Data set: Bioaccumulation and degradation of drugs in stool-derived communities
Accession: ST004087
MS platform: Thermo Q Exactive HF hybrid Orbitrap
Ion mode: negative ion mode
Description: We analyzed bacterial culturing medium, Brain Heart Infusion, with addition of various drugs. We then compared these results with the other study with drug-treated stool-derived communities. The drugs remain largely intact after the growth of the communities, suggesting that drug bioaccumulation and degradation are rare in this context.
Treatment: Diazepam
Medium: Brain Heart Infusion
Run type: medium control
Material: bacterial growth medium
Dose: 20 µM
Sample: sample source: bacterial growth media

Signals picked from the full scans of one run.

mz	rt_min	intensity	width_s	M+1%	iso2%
133.077	1.59	5.5e5	5	-	-
133.020	1.59	5.0e5	3	-	-
431.161	1.59	1.6e5	5	-	-
357.079	1.59	1.6e5	10	-	-
348.076	1.59	1.4e5	3	-	-
193.017	1.59	1.3e5	4	-	-
260.970	1.59	1.3e5	2	-	-
215.103	1.60	8.2e5	13	11	-
61.987	1.60	7.8e5	2	-	-
457.231	1.60	2.0e5	8	-	-
460.230	1.60	1.8e5	13	-	-
381.116	1.60	1.6e5	5	-	-
177.022	1.61	8.7e5	8	-	-
236.056	1.61	8.0e5	5	-	-
191.001	1.61	4.7e5	6	-	-
414.188	1.61	4.0e5	6	27	-
233.028	1.61	3.9e5	5	-	-
222.063	1.61	3.7e5	5	-	-
470.160	1.61	3.2e5	6	-	-
253.093	1.61	2.7e5	7	-	-
500.225	1.61	2.7e5	7	-	-
159.007	1.61	2.5e5	7	-	-
261.079	1.61	2.4e5	5	-	-
80.964	1.61	2.4e5	6	-	-
410.134	1.61	2.0e5	3	-	-
286.061	1.61	1.7e5	3	-	-
621.326	1.61	1.7e5	5	-	-
261.059	1.61	1.7e5	3	-	-
363.029	1.61	1.4e5	9	-	-
278.099	1.61	1.4e5	8	-	-
247.063	1.61	1.1e6	3	-	-
393.134	1.61	9.1e5	4	16	-
101.024	1.61	8.6e5	5	-	-
569.303	1.61	8.1e5	4	-	-
239.077	1.61	7.6e5	4	-	-
218.960	1.61	7.4e5	5	-	-
268.105	1.61	5.2e5	5	-	-
362.149	1.61	5.2e5	8	19	33
241.130	1.61	4.3e5	5	-	-
389.168	1.61	4.3e5	4	-	-
478.186	1.61	3.3e5	5	-	-
446.214	1.61	3.2e5	3	-	-
181.017	1.61	3.1e5	7	-	-
127.000	1.61	3.0e5	12	-	-
107.035	1.61	2.7e5	5	-	-
147.026	1.61	2.4e5	4	-	-
146.045	1.61	2.3e5	21	-	-
653.352	1.61	2.2e5	2	-	-
522.176	1.61	1.9e5	2	-	-
347.146	1.61	1.8e5	4	-	-
331.022	1.61	1.8e5	13	-	-
292.996	1.61	1.6e5	4	-	-
174.022	1.61	1.6e5	5	-	-
437.124	1.61	1.5e5	4	-	-
299.016	1.61	1.4e5	9	-	-
290.034	1.61	1.4e5	7	-	-
271.021	1.61	1.4e5	22	-	-
294.119	1.61	1.3e5	9	-	-
254.089	1.62	1.1e6	3	11	-
160.061	1.62	9.5e5	7	-	-
383.144	1.62	2.2e5	5	-	-
187.022	1.62	2.1e5	6	-	-
172.020	1.62	1.8e5	3	-	-
430.183	1.62	1.4e5	3	-	-
218.008	1.62	1.3e5	3	-	-
469.230	1.63	8.5e5	4	22	-
372.160	1.63	4.5e5	5	-	-
197.042	1.63	3.8e5	5	-	-
189.040	1.63	2.1e5	6	-	-
402.188	1.63	2.0e5	5	-	-
419.149	1.63	1.6e5	5	-	-
139.006	1.63	1.5e5	6	-	-
313.032	1.63	1.4e5	12	-	-
277.096	1.63	1.0e6	8	-	-
61.987	1.63	8.9e5	10	-	-
129.019	1.63	7.7e5	7	-	-
188.056	1.63	7.6e5	11	-	-
60.279	1.63	6.6e5	5	-	-
325.081	1.63	6.1e5	7	-	-
242.117	1.63	5.7e5	6	-	-
180.052	1.63	5.7e5	4	-	-
376.174	1.63	4.8e5	3	22	-
170.023	1.63	4.3e5	4	-	-
112.963	1.63	3.5e5	8	-	-
440.166	1.63	2.8e5	12	-	-
527.182	1.63	2.1e5	4	-	-
403.172	1.63	1.9e5	5	-	-
458.178	1.63	1.6e5	3	-	-
175.002	1.63	1.5e5	3	-	-
359.136	1.63	1.5e5	5	-	-
60.280	1.64	6.7e5	6	-	-
614.287	1.64	3.1e5	3	-	-
287.125	1.64	2.8e5	6	-	-
175.061	1.64	2.7e5	10	-	-
120.811	1.64	1.7e5	4	-	-
327.078	1.64	1.6e5	7	-	-
387.119	1.64	1.4e5	6	-	-
570.305	1.64	1.3e5	3	-	-
387.050	1.65	4.6e5	4	-	-
167.056	1.65	3.8e5	5	-	-
113.007	1.65	3.3e5	14	-	-
279.093	1.65	3.2e5	9	-	-
616.299	1.65	2.6e5	2	-	-
313.131	1.65	2.3e5	6	-	-
133.611	1.65	1.8e5	4	-	-
208.028	1.65	1.6e5	3	-	-
382.048	1.65	1.4e5	3	-	-
583.171	1.65	1.4e5	4	-	-
91.004	1.65	1.4e5	5	-	-
197.129	1.65	1.5e6	5	15	-
140.035	1.65	4.5e5	6	-	-
505.229	1.65	4.1e5	5	-	-
341.044	1.65	3.5e5	7	-	-
374.172	1.65	3.1e5	8	-	-
395.077	1.65	2.8e5	4	-	-
134.484	1.65	1.8e5	5	-	-
779.293	1.65	1.8e5	3	-	-
240.071	1.65	1.6e5	6	-	-
242.175	1.65	1.6e5	5	-	-
224.005	1.65	1.5e5	8	-	-
120.814	1.65	1.3e5	4	-	-
285.055	1.66	4.4e5	6	-	-
220.098	1.66	3.9e5	7	-	-
237.007	1.66	3.1e5	5	-	-
570.242	1.66	2.9e5	5	-	-
237.000	1.66	1.5e5	7	-	-
117.018	1.67	1.3e6	3	-	-
208.061	1.67	4.7e5	6	-	-
529.125	1.67	2.7e5	3	-	-
309.107	1.67	2.6e5	10	-	-
291.008	1.67	1.9e5	6	-	-
358.162	1.67	1.7e5	6	-	-
460.121	1.67	1.6e5	3	-	-
273.109	1.67	3.0e5	11	-	-
494.122	1.67	2.2e5	2	-	-
165.019	1.67	2.1e5	18	-	-
121.297	1.67	2.0e5	3	-	-
129.038	1.67	1.9e5	2	-	-
349.013	1.67	1.5e5	14	-	-
121.299	1.67	1.4e5	4	-	-
495.118	1.68	7.7e5	4	21	-
518.226	1.68	3.8e5	4	-	-
299.034	1.68	3.3e5	4	-	-
299.016	1.68	2.0e5	7	-	-
421.068	1.68	1.9e5	3	-	-
285.019	1.68	1.9e5	4	-	-
468.076	1.68	1.8e5	4	-	-
327.024	1.69	1.3e6	5	14	25
200.056	1.69	7.5e5	4	-	-
60.765	1.69	7.2e5	4	-	-
72.266	1.69	5.5e5	4	-	-
118.040	1.69	5.4e5	4	-	-
92.024	1.69	4.6e5	4	-	-
405.115	1.69	4.5e5	3	-	-
311.050	1.69	4.1e5	4	-	-
152.035	1.69	4.1e5	4	-	-
388.993	1.69	4.0e5	3	-	-
404.131	1.69	3.5e5	4	-	-
459.174	1.69	3.2e5	3	-	-
389.062	1.69	3.1e5	4	-	-
373.089	1.69	3.1e5	4	-	-
413.183	1.69	2.9e5	3	-	-
341.040	1.69	2.7e5	3	-	-
391.136	1.69	2.4e5	3	-	-
383.990	1.69	1.9e5	3	-	-
270.146	1.69	1.7e5	13	-	-
205.091	1.69	1.7e5	6	-	-
542.226	1.69	1.6e5	3	-	-
66.143	1.69	1.6e5	3	-	-
342.987	1.70	1.2e6	3	13	-
110.024	1.70	9.2e5	5	-	-
60.766	1.70	8.4e5	4	-	-
333.094	1.70	8.0e5	3	-	-
339.065	1.70	6.9e5	3	-	-
72.268	1.70	5.7e5	4	-	-
452.131	1.70	5.1e5	3	-	-
244.059	1.70	5.0e5	4	-	-
451.067	1.70	4.1e5	4	-	-
379.082	1.70	3.6e5	3	-	-
471.173	1.70	3.4e5	3	-	-
361.089	1.70	2.8e5	4	-	-
421.093	1.70	2.7e5	3	-	-
504.184	1.70	2.5e5	2	-	-
288.109	1.70	2.5e5	5	-	-
416.131	1.70	2.4e5	4	-	-
344.074	1.70	2.4e5	4	-	-
181.036	1.70	2.3e5	3	-	-
534.294	1.70	2.2e5	8	-	-
233.154	1.70	2.2e5	8	-	-
432.126	1.70	2.0e5	3	-	-
360.998	1.70	1.9e5	4	-	-
89.263	1.70	1.8e5	3	-	-
89.265	1.70	1.5e5	3	-	-
245.077	1.70	1.4e5	4	-	-
232.029	1.70	1.4e5	6	-	-
153.030	1.70	1.4e5	6	-	-
347.073	1.70	1.1e6	3	17	-
518.145	1.70	5.5e5	3	-	-
381.061	1.70	3.0e5	3	-	-
371.071	1.70	2.5e5	3	-	-
496.158	1.70	2.4e5	2	-	-
517.215	1.70	1.8e5	3	-	-
166.050	1.70	1.4e5	4	-	-
544.169	1.71	1.5e6	3	31	-
379.101	1.71	1.4e6	3	-	-
117.018	1.71	1.3e6	12	-	-
448.158	1.71	1.1e6	3	23	-
136.028	1.71	5.5e5	4	-	-
385.088	1.71	3.1e5	4	-	-
503.200	1.71	3.0e5	4	-	-
234.956	1.71	2.9e5	3	-	-
141.018	1.71	2.8e5	3	-	-
192.023	1.71	1.9e5	11	-	-
572.257	1.71	1.9e5	3	-	-
173.926	1.71	1.7e5	3	-	-
257.114	1.71	1.5e5	3	-	-
231.077	1.71	1.4e5	3	-	-
322.105	1.72	7.2e5	4	-	-
386.132	1.72	6.0e5	4	-	-
245.114	1.72	5.3e5	5	-	-
262.039	1.72	5.1e5	5	-	-
103.003	1.72	3.9e5	10	-	-
194.988	1.72	1.5e5	6	-	-
617.229	1.72	1.4e5	7	-	-
291.083	1.72	1.4e5	4	-	-
68.588	1.72	1.3e5	2	-	-
471.185	1.72	4.6e5	3	-	-
370.100	1.72	3.9e5	3	-	-
349.127	1.72	2.9e5	2	-	-
437.240	1.72	2.2e5	9	-	-
493.125	1.72	2.1e5	3	-	-
347.111	1.72	2.1e5	3	-	-
220.065	1.72	1.9e5	4	-	-
296.125	1.72	1.8e5	3	-	-
324.157	1.72	1.5e5	4	-	-
92.006	1.72	1.5e5	12	-	-
78.275	1.72	1.4e5	5	-	-
281.088	1.73	1.3e6	6	-	-
78.023	1.73	9.3e5	5	-	-
263.071	1.73	7.4e5	5	-	-
567.196	1.73	7.1e5	4	33	-
366.014	1.73	6.8e5	4	-	-
201.088	1.73	6.7e5	5	-	-
244.082	1.73	6.7e5	6	14	-
260.114	1.73	6.2e5	5	-	-
169.098	1.73	5.6e5	4	-	-
354.106	1.73	5.5e5	3	-	-
136.991	1.73	4.9e5	7	-	-
488.179	1.73	3.2e5	2	-	-
435.119	1.73	3.2e5	3	-	-
273.146	1.73	2.7e5	11	-	-
412.020	1.73	2.7e5	5	-	-
402.128	1.73	2.3e5	2	-	-
267.010	1.73	1.9e5	3	-	-
100.003	1.73	1.9e5	12	-	-
292.083	1.73	1.8e5	4	-	-
135.054	1.73	1.6e5	6	-	-
335.111	1.73	1.5e5	3	-	-
381.020	1.73	1.4e5	3	-	-
190.017	1.73	1.4e5	12	-	-
115.003	1.73	1.3e5	6	-	-
78.025	1.74	9.6e5	5	-	-
383.132	1.74	7.9e5	5	-	-
155.082	1.74	6.9e5	4	-	-
476.179	1.74	4.8e5	3	-	-
167.082	1.74	4.5e5	4	-	-
139.050	1.74	3.7e5	4	-	-
317.978	1.74	3.1e5	5	-	-
204.981	1.74	2.8e5	5	-	-
299.125	1.74	2.0e5	6	-	-
269.115	1.74	2.0e5	5	-	-
206.750	1.74	1.8e5	3	-	-
78.274	1.74	1.7e5	4	-	-
235.082	1.74	1.6e5	8	-	-
214.085	1.74	1.5e5	3	-	-
255.026	1.74	1.5e5	4	-	-
403.130	1.74	1.5e5	2	-	-
317.006	1.74	1.4e5	13	-	-
191.049	1.75	9.0e5	4	-	-
408.117	1.75	4.2e5	4	-	-
350.051	1.75	3.0e5	4	-	-
267.060	1.75	2.7e5	5	-	-
201.034	1.75	2.6e5	3	-	-
310.552	1.75	2.4e5	3	-	-
413.168	1.75	2.4e5	3	-	-
313.650	1.75	2.2e5	3	-	-
433.134	1.75	2.0e5	2	-	-
116.542	1.75	2.0e5	3	-	-
475.159	1.75	1.9e5	3	-	-
281.026	1.75	1.8e5	11	-	-
181.061	1.75	1.6e5	3	-	-
116.544	1.75	1.5e5	2	-	-
251.015	1.75	1.4e5	2	-	-
425.241	1.75	1.2e6	9	23	-
541.172	1.75	1.2e6	3	24	-
188.002	1.75	1.2e6	5	-	-
148.043	1.75	9.1e5	5	-	-
399.152	1.75	7.9e5	3	-	-
329.135	1.75	7.3e5	4	-	-
512.157	1.75	6.7e5	3	31	-
458.146	1.75	6.5e5	3	-	-
526.227	1.75	4.5e5	2	-	-
474.094	1.75	4.2e5	3	-	-
411.152	1.75	3.7e5	3	-	-
540.176	1.75	3.6e5	3	-	-
490.195	1.75	2.7e5	4	-	-
364.067	1.75	2.5e5	4	-	-
200.069	1.75	2.4e5	3	-	-
358.198	1.75	2.3e5	8	-	-
263.104	1.75	2.2e5	5	-	-
421.135	1.75	2.2e5	3	-	-
127.050	1.75	2.1e5	5	-	-
453.072	1.75	1.9e5	2	-	-
247.039	1.75	1.9e5	4	-	-
315.103	1.75	1.7e5	5	-	-
132.029	1.75	1.5e5	9	-	-
435.149	1.75	1.4e5	2	-	-
321.109	1.76	9.4e5	2	-	-
298.997	1.76	4.9e5	5	-	-
411.225	1.76	4.9e5	5	32	-
305.042	1.76	3.0e5	4	-	-
190.072	1.76	2.2e5	3	-	-
282.091	1.76	1.8e5	8	-	-
385.173	1.76	1.6e5	2	-	-
279.060	1.76	1.5e5	5	-	-
328.151	1.76	1.5e5	7	-	-
595.286	1.76	1.4e5	3	-	-
291.099	1.77	8.9e5	2	-	-
312.202	1.77	5.8e5	5	15	-
202.017	1.77	2.0e5	2	-	-
310.997	1.77	1.9e5	4	-	-
187.018	1.77	1.6e5	5	-	-
113.054	1.77	1.4e5	3	-	-
358.144	1.77	3.7e5	6	-	-
141.018	1.77	3.5e5	2	-	-
502.252	1.77	2.2e5	2	-	-
349.075	1.77	2.1e5	5	-	-
425.143	1.77	2.1e5	4	-	-
314.136	1.77	2.0e5	20	-	-
192.033	1.77	1.6e5	6	-	-
514.252	1.77	1.4e5	2	-	-
94.994	1.78	5.9e5	24	-	-
362.092	1.78	4.3e5	4	-	-
336.120	1.78	2.2e5	3	-	-
252.088	1.78	2.0e5	13	-	-
453.211	1.78	1.6e5	4	-	-
174.023	1.78	1.5e5	9	-	-
113.035	1.79	8.0e5	2	-	-
348.178	1.79	6.8e5	3	19	-
290.115	1.79	5.6e5	3	-	-
356.121	1.79	5.4e5	4	-	-
360.178	1.79	3.2e5	3	20	-
369.140	1.79	1.7e5	6	-	-
333.094	1.79	2.1e5	2	-	-
328.188	1.80	8.7e5	7	-	-
162.041	1.80	4.6e5	4	-	-
362.193	1.80	2.0e5	3	-	-
338.110	1.80	1.8e5	4	-	-
318.044	1.80	1.4e5	4	-	-
250.057	1.81	3.2e5	3	-	-
204.051	1.81	2.3e5	3	-	-
294.028	1.81	2.3e5	4	-	-
114.019	1.81	1.9e5	5	-	-
404.183	1.81	1.9e5	3	-	-
370.209	1.81	1.5e5	3	-	-
373.173	1.81	1.3e5	3	-	-
186.113	1.82	1.1e6	5	11	-
165.078	1.82	7.1e5	3	-	-
102.948	1.82	2.5e5	8	-	-
350.143	1.82	2.2e5	3	-	-
184.074	1.82	2.0e5	3	-	-
282.156	1.82	1.8e5	3	-	-
211.083	1.82	1.7e5	3	-	-
262.091	1.82	1.5e5	5	-	-
75.008	1.82	1.3e6	2	-	-
146.938	1.82	1.2e6	10	-	-
342.106	1.82	9.2e5	4	11	-
309.101	1.82	2.8e5	3	-	-
224.114	1.82	2.4e5	3	-	-
143.045	1.83	1.1e6	4	-	-
241.083	1.83	5.6e5	4	13	-
245.078	1.83	5.4e5	3	12	-
319.078	1.83	2.8e5	4	-	-
169.061	1.83	2.0e5	4	-	-
184.061	1.84	7.8e5	3	10	-
119.034	1.84	7.6e5	5	6	-
173.104	1.84	1.5e5	12	-	-
212.104	1.84	1.4e5	4	-	-
313.114	1.84	3.8e5	4	-	-
298.055	1.84	1.8e5	3	-	-
405.115	1.84	1.6e5	2	-	-
745.358	1.85	8.0e5	5	40	13
323.098	1.85	2.0e5	3	-	-
197.056	1.85	1.9e5	5	-	-
154.062	1.85	1.4e5	4	-	-
261.088	1.86	2.8e5	4	-	-
245.114	1.86	2.5e5	5	-	-
341.109	1.86	1.5e5	3	-	-
174.933	1.86	1.5e5	5	-	-
119.034	1.87	8.7e5	11	-	-
